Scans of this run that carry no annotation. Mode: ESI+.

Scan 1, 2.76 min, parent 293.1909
228.1226; 13 | 203.1111; 18 | 202.1077; 100 | 193.1375; 9 | 184.1665; 5 | 182.0469; 5 | 146.0525; 8 | 145.0501; 85 | 128.1074; 8 | 124.1207; 5 | 123.1166; 37 | 103.0933; 10 | 102.0915; 79 | 101.0221; 5 | 100.0470; 5 | 99.0446; 19 | 84.0830; 15 | 81.0724; 8

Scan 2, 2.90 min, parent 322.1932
302.1998; 25 | 286.1292; 13 | 284.1894; 18 | 260.1132; 75 | 203.1113; 13 | 203.0550; 38 | 202.1089; 79 | 167.0200; 13 | 149.0126; 20 | 146.0497; 13 | 145.0493; 58 | 131.0045; 20 | 128.1116; 21 | 123.1200; 32 | 103.0986; 16 | 102.0924; 100 | 95.0850; 21 | 84.0869; 16

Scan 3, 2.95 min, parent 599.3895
599.3865; 63 | 499.2989; 19 | 459.2707; 18 | 385.2616; 15 | 324.2112; 14 | 300.1998; 13 | 299.2048; 14 | 298.2024; 65 | 285.1808; 21 | 242.1384; 19 | 217.1267; 20 | 216.1231; 100 | 202.1100; 33 | 185.1735; 20 | 184.1712; 93 | 169.0966; 13 | 159.0688; 23 | 123.1153; 19

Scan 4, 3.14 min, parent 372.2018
361.2083; 10 | 300.2308; 14 | 260.1135; 50 | 204.1072; 11 | 203.0582; 17 | 202.1092; 100 | 167.0108; 10 | 162.0794; 10 | 156.0974; 11 | 155.1130; 13 | 145.1022; 11 | 145.0492; 41 | 123.1157; 15 | 102.0913; 11 | 101.0276; 11 | 99.0469; 12 | 95.0895; 11 | 81.0730; 11

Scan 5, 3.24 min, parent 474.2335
474.2322; 10 | 337.9236; 4 | 329.9504; 3 | 262.1239; 5 | 260.1118; 13 | 228.1369; 3 | 217.1272; 13 | 216.1241; 100 | 203.0522; 4 | 160.0696; 4 | 159.0659; 29 | 159.0305; 7 | 123.1185; 6 | 115.0390; 6 | 102.0892; 12 | 101.0256; 3 | 99.0441; 10 | 95.0883; 3

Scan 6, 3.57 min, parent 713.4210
713.4210; 48 | 603.8782; 8 | 500.3083; 12 | 499.3001; 39 | 350.2384; 8 | 299.2045; 12 | 298.2002; 59 | 285.1823; 14 | 242.1352; 11 | 217.1266; 23 | 216.1241; 100 | 203.1120; 8 | 166.1643; 9 | 159.0669; 19 | 151.0207; 9 | 123.1180; 17 | 115.0390; 8 | 81.0729; 9

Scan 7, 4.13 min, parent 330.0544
322.9998; 67 | 256.0229; 56 | 250.0069; 75 | 245.1079; 67 | 232.0903; 45 | 230.0759; 65 | 216.0312; 60 | 212.0337; 47 | 198.0138; 90 | 173.0581; 47 | 161.0449; 49 | 156.0166; 54 | 154.0613; 68 | 127.0510; 47 | 118.9739; 46 | 109.1260; 48 | 108.0453; 100 | 88.0471; 53

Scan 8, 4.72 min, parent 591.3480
279.1945; 27 | 278.1906; 100 | 234.1356; 4 | 233.1333; 19 | 191.0857; 5 | 155.0877; 3 | 117.0693; 2 | 105.0692; 4 | 91.0541; 3

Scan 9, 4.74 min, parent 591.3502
280.1992; 3 | 279.1938; 23 | 278.1903; 100 | 234.1373; 3 | 233.1330; 20 | 191.0860; 3 | 179.0872; 2 | 117.0703; 6 | 91.0536; 3

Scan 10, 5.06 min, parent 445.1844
341.0475; 5 | 298.9748; 5 | 297.1385; 5 | 279.1193; 6 | 272.0315; 5 | 245.9454; 5 | 161.1368; 5 | 151.0748; 5 | 149.0174; 7 | 146.0663; 5 | 134.0739; 17 | 133.0645; 100 | 132.9500; 5 | 120.0864; 6 | 119.0846; 15 | 105.0707; 16 | 99.0473; 6 | 84.0531; 5

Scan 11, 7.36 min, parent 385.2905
385.2919; 100 | 383.3260; 9 | 383.2661; 8 | 301.1376; 13 | 295.2439; 9 | 280.1570; 9 | 267.1882; 10 | 264.2751; 9 | 201.0602; 12 | 198.9182; 11 | 179.1460; 10 | 167.0392; 10 | 164.9953; 13 | 163.0224; 9 | 158.0827; 9 | 133.1037; 9 | 124.9979; 9 | 123.0828; 12

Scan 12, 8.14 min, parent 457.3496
457.3487; 100 | 433.8304; 9 | 432.8166; 8 | 351.3181; 7 | 308.1281; 9 | 270.9310; 7 | 261.1339; 9 | 245.1138; 8 | 242.8462; 8 | 241.0477; 7 | 240.0765; 7 | 206.9083; 7 | 187.1186; 8 | 180.0622; 9 | 172.0993; 8 | 158.0813; 7 | 135.0878; 11 | 119.0821; 7

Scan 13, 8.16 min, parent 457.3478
457.3488; 100 | 414.2696; 9 | 386.7606; 9 | 354.1482; 9 | 343.9061; 9 | 342.9299; 8 | 283.2930; 8 | 283.2633; 9 | 277.2139; 12 | 275.1288; 8 | 263.2289; 10 | 255.2311; 8 | 241.0910; 8 | 225.0101; 8 | 184.8941; 9 | 114.0985; 10 | 109.0989; 10 | 97.1004; 10

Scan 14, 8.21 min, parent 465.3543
465.3535; 100 | 463.2888; 15 | 378.1502; 11 | 354.2318; 17 | 353.2512; 11 | 287.9528; 10 | 251.8793; 12 | 249.1546; 12 | 243.1109; 10 | 226.0760; 11 | 201.9971; 14 | 187.1297; 12 | 180.9063; 11 | 172.0943; 12 | 168.0658; 11 | 133.9835; 10 | 133.0863; 20 | 83.1027; 13

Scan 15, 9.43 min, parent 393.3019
393.3022; 22 | 375.3350; 9 | 345.3207; 8 | 281.1779; 12 | 264.2723; 29 | 263.2682; 9 | 257.0291; 9 | 239.8923; 10 | 229.1441; 8 | 209.1937; 10 | 184.8933; 15 | 184.0777; 13 | 167.0318; 9 | 161.1316; 10 | 149.0261; 100 | 137.1400; 11 | 109.1047; 11 | 86.0969; 11

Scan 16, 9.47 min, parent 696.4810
675.9642; 46 | 675.4665; 41 | 591.3922; 42 | 533.3450; 42 | 513.9606; 34 | 501.8338; 36 | 475.3020; 37 | 457.2806; 55 | 287.8259; 34 | 261.1732; 37 | 258.1623; 35 | 203.1322; 54 | 164.0087; 35 | 147.0966; 34 | 145.0900; 44 | 123.0473; 34 | 101.0593; 36 | 87.0444; 100

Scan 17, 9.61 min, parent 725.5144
713.5031; 30 | 704.4888; 38 | 392.3141; 28 | 340.2970; 39 | 338.2795; 31 | 337.2776; 58 | 287.1981; 43 | 284.8150; 54 | 237.0646; 27 | 229.1586; 54 | 210.0739; 28 | 200.1249; 34 | 184.8987; 31 | 164.9330; 30 | 145.0876; 38 | 117.0957; 34 | 99.0460; 29 | 87.0468; 100

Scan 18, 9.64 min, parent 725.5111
704.4891; 60 | 587.5519; 51 | 417.2651; 36 | 399.2531; 50 | 319.2439; 39 | 284.8199; 42 | 261.1699; 39 | 229.1498; 38 | 226.9606; 46 | 203.1328; 87 | 200.1225; 41 | 175.1427; 78 | 160.1560; 40 | 145.0908; 39 | 118.0982; 38 | 88.0512; 44 | 87.0466; 100 | 83.0904; 41

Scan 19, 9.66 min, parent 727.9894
727.9918; 100 | 705.4941; 12 | 689.4625; 17 | 650.4389; 12 | 447.7945; 13 | 418.2556; 11 | 417.2532; 12 | 390.2859; 11 | 337.2819; 37 | 227.0814; 11 | 226.9544; 17 | 203.1355; 19 | 184.0764; 48 | 169.2113; 11 | 145.0913; 12 | 134.0447; 12 | 91.0535; 14 | 87.0474; 23

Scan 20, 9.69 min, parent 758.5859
758.5932; 12 | 727.9894; 4 | 614.8388; 4 | 540.7195; 4 | 360.2259; 4 | 344.7830; 7 | 186.0896; 4 | 185.0812; 8 | 184.0790; 100 | 183.0191; 4 | 166.9103; 4 | 165.0996; 5 | 162.1500; 4 | 158.9787; 4 | 155.9580; 5 | 146.9923; 4 | 93.0428; 4 | 82.9475; 4

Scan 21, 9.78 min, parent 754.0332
734.0201; 13 | 707.4606; 14 | 694.5323; 12 | 588.5494; 12 | 417.2569; 32 | 352.8069; 17 | 284.8185; 21 | 261.1734; 20 | 255.1543; 21 | 203.1319; 17 | 200.1249; 13 | 184.0748; 38 | 177.1290; 14 | 175.1409; 22 | 131.0437; 13 | 115.0778; 13 | 97.1007; 16 | 87.0465; 100

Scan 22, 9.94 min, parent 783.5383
765.5157; 26 | 763.5081; 25 | 762.5038; 30 | 647.4279; 28 | 597.4825; 37 | 533.3278; 35 | 369.8046; 27 | 344.7693; 25 | 261.1716; 26 | 255.1931; 38 | 213.0089; 24 | 203.1280; 53 | 200.1264; 59 | 184.0717; 39 | 165.0539; 26 | 146.9815; 48 | 117.0924; 32 | 87.0453; 100

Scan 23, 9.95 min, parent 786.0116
786.0129; 100 | 763.0361; 12 | 762.4874; 13 | 504.4070; 8 | 388.8510; 9 | 287.1841; 14 | 284.9147; 8 | 258.1632; 8 | 245.1171; 8 | 216.9238; 10 | 203.1282; 16 | 184.0753; 13 | 175.9516; 9 | 158.9633; 12 | 149.0801; 8 | 145.0868; 17 | 88.0451; 16 | 87.0451; 15

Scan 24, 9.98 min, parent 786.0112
786.0149; 100 | 763.5102; 13 | 763.0160; 18 | 762.4978; 10 | 707.4614; 14 | 480.2913; 10 | 359.2096; 9 | 352.7957; 11 | 341.1964; 14 | 336.9819; 9 | 261.1674; 12 | 255.1044; 12 | 243.9434; 9 | 230.7959; 9 | 203.1251; 23 | 200.1183; 9 | 184.0735; 27 | 87.0437; 24

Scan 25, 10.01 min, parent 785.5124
785.5129; 100 | 783.5261; 18 | 763.5165; 20 | 762.5074; 17 | 533.3311; 14 | 483.1749; 14 | 475.2928; 16 | 438.8968; 15 | 352.8122; 13 | 306.8283; 15 | 226.9578; 18 | 203.1308; 19 | 184.0726; 34 | 175.9595; 13 | 172.0969; 14 | 158.9621; 15 | 88.0473; 14 | 87.0442; 13

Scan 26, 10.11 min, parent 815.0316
815.0345; 100 | 707.4398; 11 | 649.4066; 16 | 531.3248; 10 | 473.2756; 11 | 418.2529; 10 | 417.2488; 13 | 399.2312; 10 | 372.2436; 11 | 342.1942; 12 | 338.1540; 10 | 259.0595; 11 | 206.1286; 11 | 200.1218; 17 | 139.0723; 11 | 99.0791; 11 | 88.0482; 18 | 87.0445; 21

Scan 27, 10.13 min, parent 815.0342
815.0343; 100 | 812.5404; 8 | 798.2196; 6 | 792.0338; 7 | 791.5425; 8 | 765.4828; 7 | 650.4352; 7 | 533.3279; 8 | 417.2447; 6 | 399.2401; 9 | 341.1903; 8 | 262.1817; 6 | 261.1684; 6 | 216.9315; 9 | 203.1255; 14 | 200.1189; 7 | 117.0922; 10 | 87.0434; 14

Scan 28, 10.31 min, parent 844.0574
844.0529; 100 | 823.5367; 8 | 591.3757; 7 | 509.3112; 7 | 417.2394; 11 | 371.2351; 10 | 331.2440; 8 | 267.9161; 8 | 261.1632; 15 | 229.1375; 9 | 203.1246; 19 | 200.1239; 9 | 186.1246; 7 | 157.1322; 7 | 132.9889; 8 | 88.0487; 8 | 87.0440; 24 | 53.0139; 7

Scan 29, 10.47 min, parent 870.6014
823.5199; 74 | 765.5179; 42 | 707.4515; 46 | 476.2922; 45 | 475.2882; 45 | 437.2125; 43 | 417.2475; 53 | 393.1715; 37 | 261.1727; 54 | 233.1784; 52 | 226.9561; 55 | 203.1292; 70 | 200.1253; 47 | 175.1319; 41 | 145.0849; 100 | 117.0930; 62 | 98.0766; 48 | 87.0442; 84

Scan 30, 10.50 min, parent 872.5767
872.5782; 100 | 849.0409; 13 | 765.4998; 20 | 591.3656; 14 | 411.0404; 13 | 401.1264; 13 | 359.1980; 15 | 343.2107; 15 | 341.1987; 17 | 261.1712; 13 | 258.1619; 15 | 203.1304; 20 | 197.1157; 12 | 175.1344; 12 | 158.9682; 17 | 115.0734; 12 | 101.0999; 13 | 87.0450; 26

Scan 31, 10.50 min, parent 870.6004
823.5571; 32 | 823.5196; 33 | 765.4878; 35 | 707.4498; 36 | 533.3251; 38 | 475.2856; 54 | 418.2513; 35 | 359.2079; 56 | 319.2079; 43 | 316.6984; 30 | 233.1772; 42 | 226.9531; 34 | 203.1285; 100 | 200.1227; 30 | 145.0852; 38 | 132.9871; 30 | 117.0928; 58 | 87.0442; 80

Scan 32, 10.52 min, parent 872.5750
872.5743; 100 | 850.5847; 15 | 849.5569; 23 | 554.3745; 15 | 529.9743; 15 | 503.3365; 15 | 457.2843; 17 | 444.9269; 14 | 357.2452; 14 | 316.2098; 18 | 287.1776; 15 | 206.1486; 14 | 203.1302; 21 | 200.1172; 21 | 139.0700; 14 | 131.0341; 14 | 115.0711; 18 | 87.0454; 34

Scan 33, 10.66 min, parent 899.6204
765.4870; 38 | 705.4240; 44 | 661.4411; 37 | 591.3798; 39 | 590.3593; 34 | 457.2856; 37 | 298.9695; 33 | 261.1674; 34 | 233.1739; 70 | 226.9484; 87 | 204.1248; 44 | 203.1290; 54 | 175.1321; 41 | 173.1176; 35 | 171.1018; 34 | 117.0913; 46 | 115.0750; 55 | 87.0446; 100

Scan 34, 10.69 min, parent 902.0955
902.0920; 100 | 899.6252; 13 | 881.5630; 12 | 823.5611; 13 | 475.2945; 13 | 418.2440; 15 | 417.2421; 15 | 377.2802; 11 | 301.1439; 10 | 261.1678; 25 | 258.1608; 10 | 229.1404; 15 | 226.9461; 14 | 203.1283; 21 | 200.1182; 20 | 133.0851; 10 | 96.1312; 11 | 87.0445; 13

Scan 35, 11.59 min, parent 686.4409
686.4435; 100 | 683.9418; 16 | 649.4167; 27 | 639.3550; 16 | 591.3647; 16 | 588.3864; 14 | 582.8817; 17 | 459.2708; 14 | 452.2757; 14 | 423.2635; 13 | 414.2550; 14 | 274.9276; 17 | 235.0123; 15 | 206.1398; 13 | 162.9964; 18 | 118.1015; 14 | 115.0794; 15 | 87.0455; 19

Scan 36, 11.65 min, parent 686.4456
686.4450; 100 | 684.9416; 21 | 591.3925; 14 | 437.2818; 13 | 415.2610; 13 | 414.7548; 13 | 385.2292; 16 | 271.1927; 14 | 236.9420; 14 | 229.1495; 15 | 226.9592; 12 | 220.9492; 12 | 216.9198; 12 | 214.0252; 12 | 171.0993; 14 | 117.0937; 14 | 99.0809; 20 | 87.0453; 23

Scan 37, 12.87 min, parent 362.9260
318.1846; 9 | 276.1417; 11 | 275.1582; 10 | 213.0253; 10 | 206.1226; 8 | 201.0429; 9 | 193.0836; 12 | 191.0600; 11 | 174.0763; 9 | 164.0770; 11 | 163.0728; 9 | 162.0261; 9 | 161.0206; 11 | 160.9677; 9 | 159.9755; 9 | 158.9651; 100 | 145.0877; 9 | 90.9772; 49

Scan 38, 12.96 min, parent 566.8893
563.7365; 13 | 427.3055; 12 | 393.9004; 13 | 365.1056; 23 | 354.8968; 12 | 345.1952; 19 | 332.9760; 12 | 270.2707; 13 | 267.0489; 11 | 250.1628; 12 | 250.1282; 14 | 226.9526; 100 | 203.1032; 12 | 163.0003; 43 | 161.0226; 18 | 158.9649; 40 | 152.1515; 13 | 90.9790; 32

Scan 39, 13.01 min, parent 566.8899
565.3292; 17 | 564.6496; 16 | 365.1078; 25 | 312.3373; 17 | 310.3136; 23 | 300.3073; 13 | 299.1922; 21 | 284.2982; 30 | 282.2778; 26 | 233.9566; 17 | 226.9524; 100 | 213.0092; 17 | 184.9771; 14 | 162.9968; 18 | 161.0225; 21 | 158.9651; 67 | 148.9860; 12 | 107.9668; 21

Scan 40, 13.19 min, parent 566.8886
526.1368; 13 | 523.2409; 13 | 429.2718; 14 | 343.2269; 15 | 335.2214; 13 | 314.1627; 13 | 310.3061; 13 | 243.9390; 15 | 229.8635; 13 | 227.9563; 12 | 226.9510; 100 | 216.9639; 13 | 158.9643; 80 | 157.1273; 13 | 148.9792; 21 | 136.0206; 12 | 91.9828; 15 | 90.9769; 17

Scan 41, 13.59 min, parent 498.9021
496.3285; 11 | 365.1057; 26 | 361.1484; 12 | 354.1637; 11 | 327.2628; 11 | 308.1566; 12 | 268.1348; 11 | 227.0246; 11 | 226.9524; 74 | 213.0817; 11 | 213.0109; 18 | 206.0433; 11 | 172.0977; 17 | 158.9642; 100 | 135.0049; 11 | 118.9718; 11 | 104.9758; 14 | 90.9766; 23

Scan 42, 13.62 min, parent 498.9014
497.3867; 13 | 493.4713; 15 | 365.1033; 32 | 358.9980; 12 | 327.2229; 11 | 305.0759; 11 | 301.1859; 11 | 296.9987; 13 | 227.0005; 12 | 226.9516; 74 | 194.9681; 11 | 161.0174; 16 | 158.9637; 100 | 148.9782; 11 | 132.9891; 12 | 125.0267; 12 | 120.9926; 14 | 90.9773; 30

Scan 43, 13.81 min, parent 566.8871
565.3518; 8 | 365.1047; 8 | 335.0267; 8 | 297.1281; 8 | 296.9602; 7 | 269.0787; 9 | 257.0345; 7 | 249.0282; 7 | 240.0854; 7 | 237.1132; 7 | 226.9523; 100 | 213.0084; 10 | 163.0042; 7 | 158.9653; 47 | 156.9800; 7 | 107.9709; 7 | 90.9798; 17 | 83.0083; 8

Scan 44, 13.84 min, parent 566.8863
565.3372; 10 | 451.2575; 9 | 411.0458; 10 | 316.0811; 9 | 311.3106; 9 | 299.1217; 10 | 297.1276; 9 | 294.9967; 9 | 282.2810; 10 | 275.1302; 11 | 269.0619; 9 | 245.0010; 9 | 226.9501; 100 | 213.0130; 16 | 161.0177; 12 | 158.9664; 48 | 147.0068; 9 | 90.9767; 11

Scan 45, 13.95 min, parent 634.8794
632.4182; 14 | 495.3441; 12 | 449.0692; 11 | 434.9814; 13 | 323.1600; 12 | 316.1304; 13 | 295.0648; 11 | 281.2711; 11 | 274.9759; 12 | 226.9541; 100 | 192.9429; 12 | 172.1068; 13 | 162.9994; 15 | 159.0028; 11 | 158.9655; 35 | 107.9648; 14 | 107.1031; 12 | 90.9794; 13

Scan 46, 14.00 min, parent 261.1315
261.1311; 100 | 259.1157; 8 | 235.0156; 9 | 221.1210; 9 | 193.1184; 10 | 189.0912; 15 | 183.0865; 14 | 179.1034; 11 | 163.0325; 9 | 154.0676; 15 | 149.0680; 10 | 147.0864; 9 | 146.1002; 9 | 136.0833; 9 | 134.1032; 9 | 133.0685; 17 | 119.0888; 9 | 103.0477; 9

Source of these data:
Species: Homo sapiens
Acquired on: maXis
Material: breast milk
Method: RPLC positive mode, maXis impact HD
Study: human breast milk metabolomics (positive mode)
